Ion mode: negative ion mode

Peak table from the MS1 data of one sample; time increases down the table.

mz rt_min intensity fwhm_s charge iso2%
125.036 11.76 4.1e4 291 - -
135.025 11.79 5.3e5 8 - -
335.043 11.79 5.1e5 19 - -
168.982 11.79 3.1e5 9 - -
113.036 11.79 1.7e5 289 - -
239.004 11.79 1.3e5 20 - -
395.029 11.79 1.1e5 22 - -
80.965 11.79 1.0e5 174 - -
291.088 11.79 6.7e4 17 - -
137.024 11.79 6.6e4 9 - -
304.983 11.79 6.6e4 18 - -
112.041 11.79 6.4e4 263 - -
244.971 11.79 6.2e4 14 - -
145.051 11.79 6.1e4 92 - -
141.020 11.79 5.6e4 31 - -
146.025 11.79 5.2e4 49 - -
143.035 11.79 5.1e4 182 - -
339.071 11.79 4.9e4 12 - -
129.039 11.79 4.7e4 37 - -
185.082 11.79 4.5e4 162 - -
127.040 11.79 4.4e4 91 - -
288.975 11.79 4.3e4 3 - -
364.053 11.79 4.1e4 12 - -
404.029 11.81 9.2e4 35 - -
427.043 11.81 7.0e4 10 - -
129.056 11.81 6.9e4 279 - -
318.047 11.81 6.6e4 21 - -
135.040 11.81 6.4e4 6 - -
102.020 11.81 5.7e4 45 - -
144.031 11.81 4.8e4 58 - -
483.044 11.83 1.2e5 11 - -
135.037 11.84 3.3e5 24 - -
307.081 11.84 4.2e4 29 - -
348.058 11.86 4.2e4 36 - -
440.999 11.86 1.0e5 13 1 -
134.048 11.86 8.3e4 8 - -
863.137 11.86 5.5e4 14 - -
841.157 11.89 1.7e5 14 - -
426.070 11.89 1.4e5 43 - -
439.035 11.89 1.2e5 12 - -
417.054 11.89 8.2e4 9 1 -
167.045 11.89 7.7e4 8 - -
267.036 11.91 5.4e5 17 1 -
353.054 11.91 6.0e4 12 - -
166.044 11.91 3.0e5 17 - -
312.008 11.91 2.0e5 27 - -
338.967 11.91 1.7e5 13 1 -
427.055 11.91 1.5e5 12 1 -
100.988 11.91 1.5e5 18 - -
304.000 11.91 1.5e5 11 - -
135.073 11.91 9.9e4 6 - -
819.172 11.91 8.4e4 9 - -
135.045 11.91 5.7e4 110 - -
306.571 11.91 5.6e4 14 - -
416.944 11.91 4.1e4 12 - -
232.010 11.91 4.0e4 13 - -
393.049 11.93 1.1e5 26 1 -
842.159 11.94 5.5e4 15 - -
616.154 11.96 7.1e4 12 - -
408.060 11.96 5.8e4 29 1 -
669.063 11.96 4.9e4 12 - -
308.015 11.96 4.1e4 11 - -
304.997 11.96 5.7e5 12 1 -
308.073 11.96 2.7e5 13 2 -
588.077 11.96 2.2e5 14 1 -
306.068 11.96 1.3e5 10 - -
337.042 11.96 1.3e5 17 1 -
667.067 11.96 1.1e5 15 - -
247.008 11.96 1.0e5 12 - -
306.016 11.96 1.0e5 11 - -
279.036 11.96 9.0e4 14 - -
126.020 11.96 7.4e4 37 - -
709.122 11.96 6.6e4 25 - -
166.975 11.96 5.7e4 14 - -
235.027 11.96 4.4e4 16 - -
179.020 11.96 4.0e4 45 - -
322.972 11.98 6.8e4 13 - -
318.993 11.98 6.3e4 15 - -
307.012 11.99 4.6e5 11 - -
233.011 11.99 1.4e5 14 - -
88.985 11.99 1.2e5 6 - -
89.010 11.99 1.0e5 14 - -
128.968 11.99 8.8e4 14 - -
321.008 11.99 7.1e4 13 - -
134.048 11.99 7.0e4 14 - -
221.939 11.99 6.9e4 9 - -
639.138 11.99 5.8e4 15 1 -
340.983 11.99 4.9e4 11 - -
298.918 12.01 3.9e5 8 1 5
148.955 12.01 3.4e5 11 - -
633.131 12.01 2.9e5 14 1 10
452.083 12.01 1.1e5 12 - -
269.943 12.01 6.6e4 12 - -
380.053 12.01 6.1e4 23 - -
129.092 12.01 4.6e4 377 - -
265.021 12.04 5.1e5 29 - -
270.939 12.04 2.4e5 15 - -
209.976 12.04 2.0e5 14 - -
76.970 12.04 1.9e5 167 - -
273.006 12.04 1.8e5 12 - -
246.062 12.04 7.7e4 10 - -
132.995 12.04 6.4e4 12 - -
278.016 12.04 6.2e4 17 - -
204.980 12.04 6.0e4 8 - -
78.959 12.04 5.4e4 9 - -
138.988 12.04 5.1e4 15 - -
235.010 12.04 4.5e4 22 - -
211.972 12.04 4.4e4 14 - -
200.966 12.07 1.8e5 15 - -
110.970 12.07 1.5e5 15 - -
462.083 12.07 1.2e5 23 - -
366.928 12.07 1.2e5 13 1 -
88.985 12.07 1.0e5 6 - -
290.948 12.07 1.0e5 12 - -
186.965 12.07 8.0e4 14 - -
89.011 12.07 5.7e4 15 - -
276.073 12.07 4.9e4 12 - -
391.983 12.07 4.4e4 28 - -
287.954 12.09 1.6e5 15 - -
269.015 12.09 7.2e4 23 - -
289.949 12.09 7.8e4 14 - -
594.927 12.12 1.3e5 12 1 -
261.073 12.12 9.4e4 12 - -
359.074 12.12 7.9e4 14 1 -
348.917 12.12 5.7e4 14 - -
296.027 12.12 5.1e4 19 - -
266.024 12.12 4.5e4 20 - -
408.023 12.14 4.0e4 9 - -
247.058 12.16 8.4e4 14 - -
442.018 12.17 4.3e5 17 1 4
151.040 12.17 4.0e5 86 1 -
219.176 12.17 3.6e5 372 1 -
204.999 12.17 2.7e5 22 - -
281.016 12.17 1.9e5 30 - -
402.996 12.17 1.7e5 17 1 -
111.020 12.17 1.1e5 262 - -
185.112 12.17 7.9e4 381 - -
389.986 12.17 7.2e4 28 - -
128.997 12.17 7.0e4 63 - -
252.960 12.17 5.0e4 11 - -
392.904 12.17 4.0e4 17 - -
339.056 12.19 3.7e5 12 1 -
251.962 12.19 3.4e5 16 2 -
409.044 12.21 4.9e5 17 1 5
391.033 12.21 4.6e5 20 1 3
390.982 12.21 2.5e5 41 - -
272.042 12.21 7.4e4 14 1 -
422.040 12.21 5.6e4 15 - -
602.914 12.21 4.8e4 10 - -
304.983 12.22 2.5e5 9 1 6
217.036 12.22 1.6e5 19 - -
293.052 12.22 1.5e5 20 1 -
408.048 12.22 1.2e5 18 - -
118.942 12.22 1.1e5 14 - -
194.928 12.22 1.0e5 9 - -
216.910 12.22 6.6e4 14 - -
388.967 12.22 5.4e4 26 - -
134.047 12.22 5.3e4 6 - -
275.093 12.24 4.2e4 13 - -
78.959 12.25 8.6e4 29 - -
174.041 12.27 1.5e5 19 - -
390.037 12.27 1.2e5 20 - -
272.993 12.27 5.9e4 8 - -
526.911 12.27 5.2e4 15 - -
290.968 12.30 1.5e5 15 - -
138.971 12.30 8.9e4 15 - -
175.035 12.32 1.8e5 14 - -
98.967 12.32 9.7e4 201 - -
365.037 12.34 3.1e5 17 1 -
372.972 12.34 1.4e5 18 - -
87.009 12.35 4.4e5 43 - -
112.988 12.35 3.6e5 25 - -
71.014 12.35 2.9e5 321 - -
294.994 12.35 1.6e5 16 1 -
351.058 12.35 1.1e5 20 1 -
321.047 12.35 7.1e4 43 - -
93.035 12.35 6.0e4 243 - -
191.029 12.35 5.9e4 17 - -
262.057 12.35 4.8e4 17 - -
191.090 12.35 4.4e4 14 - -
375.039 12.35 4.3e4 14 - -
360.972 12.37 8.5e4 20 - -
194.030 12.37 4.2e4 15 - -
293.998 12.39 4.5e4 11 - -
190.949 12.40 4.2e4 12 - -
305.052 12.43 8.0e4 45 - -
503.960 12.43 4.0e4 14 - -
504.946 12.45 6.0e4 17 1 -
604.072 12.47 1.9e5 15 1 -
277.021 12.48 6.9e4 12 - -
205.036 12.48 5.2e4 17 - -
453.089 12.48 5.0e4 19 - -
251.470 12.50 2.6e5 20 - -
503.946 12.50 1.8e5 17 - -
369.000 12.50 1.4e5 20 1 -
259.010 12.50 8.8e4 17 - -
402.012 12.50 5.3e4 20 - -
157.015 12.50 4.8e4 51 - -
87.045 12.50 4.1e4 391 - -
251.971 12.53 6.1e4 17 - -
175.035 12.56 1.3e5 9 - -
138.985 12.56 5.4e4 53 - -
367.053 12.58 2.1e5 43 1 -
360.058 12.58 5.4e5 22 1 -
186.041 12.58 3.1e5 23 1 -
333.047 12.58 2.8e5 27 - -
337.042 12.58 1.6e5 15 - -
385.063 12.58 1.2e5 31 - -
354.062 12.58 7.5e4 11 - -
134.048 12.58 6.5e4 26 - -
277.057 12.58 5.7e4 20 - -
278.999 12.58 4.6e4 23 - -
291.036 12.60 4.5e4 34 - -
154.999 12.61 2.0e5 175 - -
157.087 12.61 4.4e4 259 - -
402.047 12.63 1.0e5 14 1 -
175.088 12.63 5.1e4 9 - -
380.053 12.65 1.7e5 14 - -
402.057 12.66 1.5e5 14 1 -
243.063 12.66 1.2e5 12 1 -
197.007 12.66 7.7e4 28 - -
495.027 12.66 5.3e4 11 1 -
318.084 12.66 4.5e4 26 - -
78.959 12.66 4.2e4 8 - -
363.038 12.68 2.4e5 14 - -
496.106 12.68 6.4e4 12 - -
362.043 12.68 5.9e4 13 - -
609.169 12.68 4.4e5 9 1 6
631.151 12.68 2.4e5 9 1 8
552.096 12.68 2.2e5 9 1 4
287.053 12.68 1.5e5 12 1 -
348.044 12.68 1.2e5 17 - -
261.073 12.68 9.8e4 14 1 -
175.017 12.68 9.5e4 29 - -
534.083 12.68 8.6e4 11 1 -
653.134 12.68 5.2e4 11 - -
342.036 12.68 5.0e4 14 - -
424.039 12.68 4.9e4 17 - -
174.017 12.68 4.4e4 37 - -
486.030 12.68 4.2e4 11 - -
326.061 12.70 5.6e5 17 1 -
574.080 12.70 1.5e5 11 1 -
130.033 12.71 1.2e5 15 - -
268.992 12.71 6.8e4 19 1 -
304.065 12.71 5.5e4 11 - -
174.964 12.71 5.4e4 28 - -
346.079 12.71 5.0e4 14 1 -
326.050 12.73 4.1e4 14 - -
134.047 12.74 6.1e4 6 - -
175.015 12.74 4.7e4 33 - -
349.042 12.76 1.3e5 15 1 -
263.041 12.76 1.2e5 17 - -
319.032 12.79 3.2e5 19 1 -
461.058 12.81 6.3e4 17 - -
422.088 12.86 9.9e4 13 1 -
87.009 12.86 4.0e5 119 - -
330.048 12.86 1.7e5 38 - -
233.031 12.88 1.4e5 19 1 -
123.902 12.89 6.5e4 126 - -
383.047 12.89 4.4e4 39 - -
78.959 12.89 4.1e4 12 - -
355.051 12.91 4.1e4 14 - -
198.955 12.92 7.6e4 357 - -
134.048 12.92 5.7e4 14 - -
304.062 12.96 1.6e5 14 1 7
78.959 13.07 5.6e4 11 - -
337.042 13.10 1.7e5 15 1 -
344.027 13.10 1.0e5 20 - -
307.065 13.10 5.7e4 20 - -
442.018 13.12 9.3e4 20 - -
271.473 13.15 2.0e5 22 2 -
427.055 13.15 5.1e4 21 - -
170.994 13.18 9.4e4 91 - -
532.969 13.18 5.1e4 12 2 -
272.472 13.18 4.2e4 10 - -
565.934 13.20 1.1e5 23 1 21
111.009 13.20 5.8e5 12 - -
317.016 13.20 7.8e4 33 1 -
465.094 13.20 5.8e4 12 1 -
175.035 13.20 4.3e4 22 - -
361.042 13.22 4.9e5 14 1 3
579.029 13.22 1.6e5 13 1 5
320.027 13.22 5.2e4 11 - -
353.037 13.22 4.5e4 13 - -
388.946 13.23 5.5e4 54 - -
134.048 13.23 4.8e4 14 - -
238.871 13.25 4.0e4 26 - -
78.959 13.28 5.9e4 6 - -
375.106 13.28 4.2e4 11 - -
349.042 13.30 2.4e5 16 1 -
312.037 13.30 8.0e4 14 - -
226.997 13.30 6.5e4 55 - -
240.871 13.36 5.2e4 23 - -
231.015 13.38 6.0e4 16 - -
78.959 13.38 5.3e4 6 - -
159.030 13.41 5.7e4 20 - -
134.047 13.41 5.3e4 12 - -
245.031 13.46 4.9e4 13 - -
208.977 13.49 4.4e4 17 - -
347.027 13.51 4.0e5 20 - -
228.932 13.51 5.4e4 37 - -
348.030 13.54 6.9e4 17 - -
134.048 13.54 4.8e4 6 - -
172.958 13.56 5.4e5 26 - -
153.113 13.59 1.8e5 20 - -
145.099 13.59 6.5e4 20 - -
331.032 13.71 5.9e4 17 1 -
134.048 13.74 4.9e4 11 - -
146.018 13.74 3.9e4 85 - -
370.956 13.77 6.1e4 16 1 -
148.986 13.77 4.0e4 16 - -
172.958 13.80 5.4e5 17 - -
292.978 13.82 5.7e4 16 - -
319.032 13.82 7.0e4 23 - -
240.052 13.92 8.5e4 12 1 -
364.027 13.93 7.5e4 13 - -
159.528 13.93 7.0e4 11 - -
216.052 13.93 5.7e4 14 - -
342.045 13.95 2.7e5 14 1 2
345.059 13.95 1.3e5 13 1 -
161.010 14.03 5.1e5 147 - -
75.009 14.03 2.9e5 45 - -
105.019 14.03 2.5e5 45 - -
121.030 14.03 1.8e5 46 - -
142.999 14.03 1.7e5 124 - -
212.021 14.03 1.2e5 127 - -
293.176 14.03 1.1e5 354 - -
254.016 14.03 1.0e5 9 - -
237.125 14.03 9.4e4 353 - -
251.016 14.03 5.2e4 34 - -
239.141 14.03 4.0e4 70 - -
380.048 14.08 5.0e4 41 - -
369.199 14.10 1.4e5 15 1 -
178.060 14.10 9.9e4 26 - -
182.110 14.10 5.0e4 23 - -
357.225 14.10 4.0e4 15 - -
131.083 14.13 4.8e5 22 1 -
195.087 14.13 3.4e5 23 - -
379.207 14.13 1.1e5 17 - -
127.999 14.13 8.2e4 85 - -
156.078 14.13 5.2e4 23 - -
235.079 14.15 1.0e5 27 - -
138.094 14.16 1.7e5 20 - -
205.095 14.16 1.6e5 25 - -
188.021 14.16 7.1e4 45 - -
134.047 14.16 5.2e4 8 - -
301.051 14.16 4.9e4 26 - -
293.064 14.16 4.6e4 22 - -
245.088 14.18 5.6e4 23 - -
187.071 14.21 3.9e4 26 - -
121.030 14.49 1.7e5 22 - -
134.047 14.52 4.4e4 9 - -
116.929 14.67 3.0e5 8 - -
74.994 14.70 4.1e4 12 - -
111.009 14.75 5.6e5 28 - -
134.047 14.78 4.0e4 8 - -
117.929 14.80 6.8e4 34 - -
273.883 14.80 4.4e4 31 - -
272.884 14.85 2.1e5 39 - -
195.906 14.85 1.3e5 40 1 -
350.862 14.85 4.3e4 31 - -
166.055 14.88 1.9e5 403 - -
121.030 14.91 1.6e5 96 - -
192.912 14.91 4.1e4 37 - -
134.047 14.91 4.1e4 6 - -
75.009 14.93 2.6e5 82 - -
76.970 14.93 1.8e5 59 - -
258.921 14.93 1.1e5 296 - -
90.972 14.96 4.9e4 365 - -
134.047 14.96 4.4e4 8 - -
255.986 14.96 4.3e4 14 - -
99.009 15.09 5.6e5 11 - -
111.009 15.09 5.1e5 6 - -
154.948 15.14 2.6e5 245 - -
131.035 15.14 1.2e5 89 - -
134.048 15.19 4.6e4 14 - -
99.009 15.32 5.9e5 11 - -
238.892 15.55 5.0e4 16 - -
111.009 15.58 5.0e5 34 - -
110.025 15.58 2.8e5 36 - -
406.904 15.60 7.8e4 185 - -
134.047 15.63 4.5e4 9 - -
336.899 15.66 4.0e4 207 - -
174.955 15.71 6.3e4 244 - -
135.945 15.76 9.8e4 380 - -
169.099 15.84 4.7e4 366 - -
99.009 15.86 4.7e5 6 - -
76.970 15.92 1.6e5 8 - -
140.966 15.94 6.8e4 225 - -
74.994 15.94 4.0e4 16 - -
76.970 16.07 1.6e5 17 - -
122.968 16.07 1.1e5 118 - -
87.009 16.10 2.8e5 68 - -
75.009 16.10 2.4e5 57 - -
131.035 16.20 1.1e5 136 - -
298.914 16.23 6.5e4 208 - -
99.009 16.28 5.3e5 11 - -
80.965 16.30 1.1e5 245 - -
194.940 16.46 4.3e4 200 - -
99.009 16.48 5.6e5 16 - -
